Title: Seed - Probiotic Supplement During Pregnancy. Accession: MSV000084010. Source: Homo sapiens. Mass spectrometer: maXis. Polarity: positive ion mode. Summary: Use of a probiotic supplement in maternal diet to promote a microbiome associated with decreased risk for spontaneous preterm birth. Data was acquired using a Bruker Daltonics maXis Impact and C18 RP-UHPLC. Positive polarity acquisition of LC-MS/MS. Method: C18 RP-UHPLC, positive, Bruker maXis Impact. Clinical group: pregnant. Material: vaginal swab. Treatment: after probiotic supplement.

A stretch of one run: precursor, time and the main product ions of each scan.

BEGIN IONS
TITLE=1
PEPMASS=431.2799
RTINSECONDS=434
89.060 32
124.081 20
133.086 20
233.064 20
406.764 38
428.270 58
428.772 100
429.272 52
429.320 349
431.277 999
END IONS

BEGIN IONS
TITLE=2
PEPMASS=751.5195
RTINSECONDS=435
751.380 7
751.519 999
END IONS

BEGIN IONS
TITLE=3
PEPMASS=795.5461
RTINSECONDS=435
795.546 999
END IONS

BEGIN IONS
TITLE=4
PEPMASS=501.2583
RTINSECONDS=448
215.044 224
271.073 34
297.050 35
343.130 55
345.141 80
371.123 189
372.128 35
399.192 104
401.207 72
427.183 119
445.197 263
446.206 48
499.359 49
501.259 999
END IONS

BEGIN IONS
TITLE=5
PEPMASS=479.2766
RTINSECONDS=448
136.999 361
147.019 45
163.015 54
191.009 148
193.061 64
200.994 137
219.003 999
220.008 113
237.014 65
247.075 33
275.068 52
293.081 55
349.139 47
477.318 133
END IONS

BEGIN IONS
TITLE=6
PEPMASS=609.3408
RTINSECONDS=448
89.059 8
149.057 7
325.197 70
607.326 178
609.341 999
END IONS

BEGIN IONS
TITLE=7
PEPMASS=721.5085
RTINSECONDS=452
180.990 6
445.229 14
446.236 7
719.475 9
721.508 999
END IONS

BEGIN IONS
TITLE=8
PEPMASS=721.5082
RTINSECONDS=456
184.074 10
721.509 999
END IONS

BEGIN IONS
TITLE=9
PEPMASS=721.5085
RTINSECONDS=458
719.489 10
721.508 999
END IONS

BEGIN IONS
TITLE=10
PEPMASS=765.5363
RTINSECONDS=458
765.535 999
END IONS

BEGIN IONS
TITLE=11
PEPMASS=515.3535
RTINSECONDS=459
135.004 60
443.328 34
477.333 43
503.144 32
513.346 47
515.355 999
END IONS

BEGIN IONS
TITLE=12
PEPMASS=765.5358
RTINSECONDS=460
451.266 103
452.269 44
765.534 999
END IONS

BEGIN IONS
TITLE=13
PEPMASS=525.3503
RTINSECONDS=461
89.056 75
525.349 999
END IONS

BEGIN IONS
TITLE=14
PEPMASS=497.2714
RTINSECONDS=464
135.004 31
395.202 40
441.208 122
442.219 58
497.273 999
END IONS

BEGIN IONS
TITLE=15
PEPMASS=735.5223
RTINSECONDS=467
735.428 45
735.525 999
END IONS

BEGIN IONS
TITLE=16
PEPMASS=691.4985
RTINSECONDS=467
689.468 27
691.496 999
END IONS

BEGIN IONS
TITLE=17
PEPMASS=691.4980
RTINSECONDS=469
691.386 64
691.497 999
END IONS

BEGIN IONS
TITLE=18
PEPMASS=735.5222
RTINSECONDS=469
135.000 43
644.004 35
714.382 57
733.457 48
735.524 999
END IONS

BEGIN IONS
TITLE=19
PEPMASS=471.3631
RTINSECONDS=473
135.117 46
383.331 151
425.338 133
453.337 254
454.347 90
471.365 999
END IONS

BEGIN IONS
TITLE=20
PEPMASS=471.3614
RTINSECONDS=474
383.329 87
384.335 54
407.326 48
425.339 79
435.331 49
453.339 245
454.341 91
471.365 999
END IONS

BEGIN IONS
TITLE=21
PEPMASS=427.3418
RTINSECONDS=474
125.096 50
151.074 117
179.068 126
197.078 92
225.076 176
427.338 999
END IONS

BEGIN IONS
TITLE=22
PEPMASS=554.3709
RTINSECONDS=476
517.327 45
551.633 107
554.370 999
END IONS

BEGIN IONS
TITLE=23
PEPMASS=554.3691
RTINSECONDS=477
551.364 41
551.633 123
554.370 999
END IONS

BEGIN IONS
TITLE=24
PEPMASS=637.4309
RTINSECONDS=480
634.455 64
635.416 59
637.430 999
END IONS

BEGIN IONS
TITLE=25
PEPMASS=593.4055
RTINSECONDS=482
590.374 61
590.432 75
591.386 137
593.402 999
END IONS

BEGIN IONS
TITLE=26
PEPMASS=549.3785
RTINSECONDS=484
298.345 41
546.407 69
547.360 85
549.376 999
END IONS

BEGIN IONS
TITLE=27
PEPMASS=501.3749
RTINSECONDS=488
442.212 65
498.275 115
501.378 999
END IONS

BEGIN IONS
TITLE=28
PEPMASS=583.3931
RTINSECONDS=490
583.394 999
END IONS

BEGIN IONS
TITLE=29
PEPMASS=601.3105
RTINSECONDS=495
179.067 98
259.033 166
315.096 343
316.096 51
443.181 54
471.177 88
472.179 33
499.245 127
501.260 74
527.235 114
545.248 176
546.253 56
599.443 40
601.312 999
END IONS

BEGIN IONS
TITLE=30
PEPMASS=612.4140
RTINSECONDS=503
283.267 50
609.340 72
610.346 52
612.413 999
END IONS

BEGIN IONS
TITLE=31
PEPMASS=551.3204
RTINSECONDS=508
298.342 30
449.250 139
450.253 42
451.274 71
452.262 31
477.252 111
493.236 44
549.302 103
551.318 999
END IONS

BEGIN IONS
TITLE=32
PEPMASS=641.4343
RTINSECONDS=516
283.258 26
311.295 44
312.293 29
641.434 999
END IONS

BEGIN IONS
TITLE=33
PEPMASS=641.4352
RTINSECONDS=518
283.262 29
311.296 16
639.393 15
641.435 999
END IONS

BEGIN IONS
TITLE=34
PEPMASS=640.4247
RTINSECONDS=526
283.262 64
284.817 58
311.297 110
637.410 74
640.429 999
END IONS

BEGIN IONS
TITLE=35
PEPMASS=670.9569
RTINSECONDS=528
117.089 61
311.294 55
670.959 999
END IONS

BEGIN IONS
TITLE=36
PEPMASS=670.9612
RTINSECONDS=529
337.104 27
670.958 999
END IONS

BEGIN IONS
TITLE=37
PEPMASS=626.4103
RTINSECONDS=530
413.983 25
478.993 52
541.011 99
542.008 31
559.021 56
623.034 999
624.038 252
626.412 101
END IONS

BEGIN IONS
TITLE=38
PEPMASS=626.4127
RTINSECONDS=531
476.998 31
477.992 25
478.991 30
540.005 28
541.015 98
542.003 27
559.016 29
622.032 39
623.034 999
624.035 244
626.411 107
END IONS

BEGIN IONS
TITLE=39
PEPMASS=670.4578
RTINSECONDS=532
407.210 31
667.081 16
667.391 14
670.458 999
END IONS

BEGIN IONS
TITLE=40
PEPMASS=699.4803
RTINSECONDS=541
438.288 30
467.308 25
699.481 999
END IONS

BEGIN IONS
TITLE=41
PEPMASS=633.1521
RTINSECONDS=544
223.058 12
225.061 12
268.997 13
284.818 11
343.025 15
355.069 13
357.066 32
361.025 13
633.151 999
END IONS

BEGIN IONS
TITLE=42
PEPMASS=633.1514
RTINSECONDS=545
209.030 13
223.063 28
285.008 17
356.066 14
357.071 46
358.072 14
633.152 999
END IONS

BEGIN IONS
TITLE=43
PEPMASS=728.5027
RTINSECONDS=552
685.439 29
724.974 81
725.484 93
725.839 63
726.164 31
726.504 54
728.499 999
END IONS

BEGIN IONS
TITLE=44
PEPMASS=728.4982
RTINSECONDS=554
242.851 10
268.817 12
724.957 10
725.493 22
725.829 25
726.163 19
728.502 999
END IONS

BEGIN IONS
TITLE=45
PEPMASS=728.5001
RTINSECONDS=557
337.100 24
338.102 9
725.492 17
725.832 27
726.164 13
726.502 9
726.837 9
728.500 999
END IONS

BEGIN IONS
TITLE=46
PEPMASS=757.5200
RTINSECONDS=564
184.073 38
284.811 21
757.520 999
END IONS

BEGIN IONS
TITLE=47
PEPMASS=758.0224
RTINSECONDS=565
184.074 29
756.483 18
758.022 999
END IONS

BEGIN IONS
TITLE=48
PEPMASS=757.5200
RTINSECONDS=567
184.070 14
184.886 6
337.098 9
505.335 5
757.519 999
END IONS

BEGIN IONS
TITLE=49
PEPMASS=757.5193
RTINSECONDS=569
284.811 6
757.521 999
END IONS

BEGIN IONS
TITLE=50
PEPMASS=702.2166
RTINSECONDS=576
184.072 183
223.061 377
266.994 206
281.050 278
285.012 402
297.081 223
299.061 507
341.019 518
355.069 999
356.073 635
357.064 357
359.028 315
371.099 455
429.090 289
END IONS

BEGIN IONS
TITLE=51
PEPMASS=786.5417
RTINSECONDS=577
184.072 33
284.809 11
783.540 67
783.870 102
784.209 95
784.540 32
784.882 19
786.540 999
END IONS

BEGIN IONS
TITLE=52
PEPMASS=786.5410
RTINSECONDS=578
80.945 6
184.075 10
284.812 8
447.293 6
783.183 5
783.541 41
783.874 44
784.205 40
784.537 25
784.885 15
786.542 999
END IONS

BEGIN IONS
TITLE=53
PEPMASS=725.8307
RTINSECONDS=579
685.432 44
725.833 999
END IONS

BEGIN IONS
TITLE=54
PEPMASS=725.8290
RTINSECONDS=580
685.439 25
725.833 999
END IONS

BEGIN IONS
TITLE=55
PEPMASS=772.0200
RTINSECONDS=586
115.074 137
175.129 60
186.123 67
389.249 88
409.274 61
447.291 55
563.376 72
737.502 55
748.509 66
769.526 53
772.019 999
END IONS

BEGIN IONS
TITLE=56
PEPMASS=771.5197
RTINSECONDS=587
284.815 52
771.519 999
END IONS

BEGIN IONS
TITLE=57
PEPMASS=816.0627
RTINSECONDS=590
184.073 27
621.417 7
814.551 55
816.065 999
END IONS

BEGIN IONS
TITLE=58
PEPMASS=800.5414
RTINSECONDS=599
619.404 49
800.534 999
END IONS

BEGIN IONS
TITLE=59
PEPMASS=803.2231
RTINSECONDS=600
117.089 93
175.132 61
233.173 103
621.417 61
778.028 58
800.538 799
801.039 976
801.536 414
803.225 999
END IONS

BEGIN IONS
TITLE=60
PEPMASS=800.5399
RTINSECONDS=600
190.902 153
284.810 218
800.540 999
END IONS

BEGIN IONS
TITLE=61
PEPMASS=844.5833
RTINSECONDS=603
284.815 12
337.099 15
365.141 8
563.375 7
840.505 7
841.579 10
841.920 22
842.240 10
842.591 11
844.583 999
END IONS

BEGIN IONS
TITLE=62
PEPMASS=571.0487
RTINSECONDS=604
80.946 82
571.050 999
END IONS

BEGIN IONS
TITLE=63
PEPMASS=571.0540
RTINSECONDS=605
570.038 83
570.378 98
570.719 773
571.050 999
571.390 498
END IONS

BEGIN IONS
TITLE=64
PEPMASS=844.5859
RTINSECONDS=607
337.109 9
841.587 6
841.922 10
842.254 6
842.598 9
842.986 5
844.583 999
END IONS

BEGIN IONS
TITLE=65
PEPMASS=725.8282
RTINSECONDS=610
685.434 54
725.829 999
END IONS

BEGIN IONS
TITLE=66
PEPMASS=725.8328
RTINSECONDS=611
725.497 874
725.833 999
726.170 638
END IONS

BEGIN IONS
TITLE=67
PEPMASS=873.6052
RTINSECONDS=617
190.902 19
873.603 999
END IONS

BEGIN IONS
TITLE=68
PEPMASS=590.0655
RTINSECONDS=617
107.965 35
590.065 999
END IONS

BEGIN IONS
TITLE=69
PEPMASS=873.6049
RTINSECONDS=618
190.898 13
331.222 8
873.605 999
END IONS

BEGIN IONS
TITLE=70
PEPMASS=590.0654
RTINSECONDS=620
117.090 21
117.961 19
155.076 19
232.115 21
525.354 24
590.064 999
END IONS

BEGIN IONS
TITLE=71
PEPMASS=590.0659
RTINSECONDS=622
117.959 26
204.090 25
563.380 27
590.065 999
END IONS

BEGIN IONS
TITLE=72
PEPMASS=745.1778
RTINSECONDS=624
190.901 46
191.901 43
281.059 35
745.179 999
END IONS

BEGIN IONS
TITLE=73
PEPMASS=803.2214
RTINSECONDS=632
186.124 30
744.842 94
745.180 60
745.521 40
746.173 33
803.223 999
END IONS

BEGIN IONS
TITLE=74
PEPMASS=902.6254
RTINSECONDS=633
69.042 13
900.675 14
902.625 999
END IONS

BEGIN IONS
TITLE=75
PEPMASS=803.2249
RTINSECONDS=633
190.902 41
380.245 39
744.833 42
745.184 79
745.516 67
803.220 999
END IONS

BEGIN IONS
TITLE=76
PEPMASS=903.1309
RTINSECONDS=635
190.902 13
505.336 10
679.464 16
901.622 47
903.128 999
END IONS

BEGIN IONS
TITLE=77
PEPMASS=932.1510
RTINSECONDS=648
930.636 72
932.151 999
END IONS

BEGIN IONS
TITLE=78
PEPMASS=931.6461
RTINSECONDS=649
930.642 30
931.216 24
931.646 999
END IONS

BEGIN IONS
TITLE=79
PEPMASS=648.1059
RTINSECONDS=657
117.957 51
232.109 51
337.102 239
648.104 999
END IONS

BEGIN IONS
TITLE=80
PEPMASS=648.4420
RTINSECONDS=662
115.963 10
117.959 22
337.102 29
389.250 13
648.441 999
END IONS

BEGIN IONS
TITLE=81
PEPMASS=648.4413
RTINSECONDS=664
115.965 8
117.958 11
191.020 7
247.049 6
337.105 21
380.251 6
409.266 7
438.289 10
447.296 7
505.336 6
563.384 7
621.424 7
648.441 999
END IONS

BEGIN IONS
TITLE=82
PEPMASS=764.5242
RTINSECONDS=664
763.529 44
763.860 39
764.190 999
764.525 931
764.860 747
END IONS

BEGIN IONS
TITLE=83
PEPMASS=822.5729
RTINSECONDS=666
564.079 48
764.204 57
764.542 101
764.869 117
765.198 92
822.565 999
END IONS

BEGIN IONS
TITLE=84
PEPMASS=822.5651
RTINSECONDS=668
764.190 66
764.521 84
822.572 999
END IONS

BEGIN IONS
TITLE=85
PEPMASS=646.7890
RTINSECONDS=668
313.202 639
337.102 999
389.245 571
409.270 519
438.282 611
447.286 708
563.384 628
603.433 485
END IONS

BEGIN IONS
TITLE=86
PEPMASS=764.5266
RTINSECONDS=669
764.191 795
764.525 999
764.709 17
764.860 710
END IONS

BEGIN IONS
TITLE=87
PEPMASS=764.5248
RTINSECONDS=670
467.814 16
764.526 999
END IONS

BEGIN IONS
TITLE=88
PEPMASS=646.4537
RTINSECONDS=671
115.964 877
129.987 938
447.291 805
468.318 999
END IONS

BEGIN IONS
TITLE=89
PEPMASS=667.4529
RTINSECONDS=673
648.123 34
667.453 999
END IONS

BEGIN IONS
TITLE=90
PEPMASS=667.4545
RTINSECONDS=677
117.958 11
667.453 999
END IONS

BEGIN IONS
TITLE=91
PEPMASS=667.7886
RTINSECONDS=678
621.432 7
667.790 999
END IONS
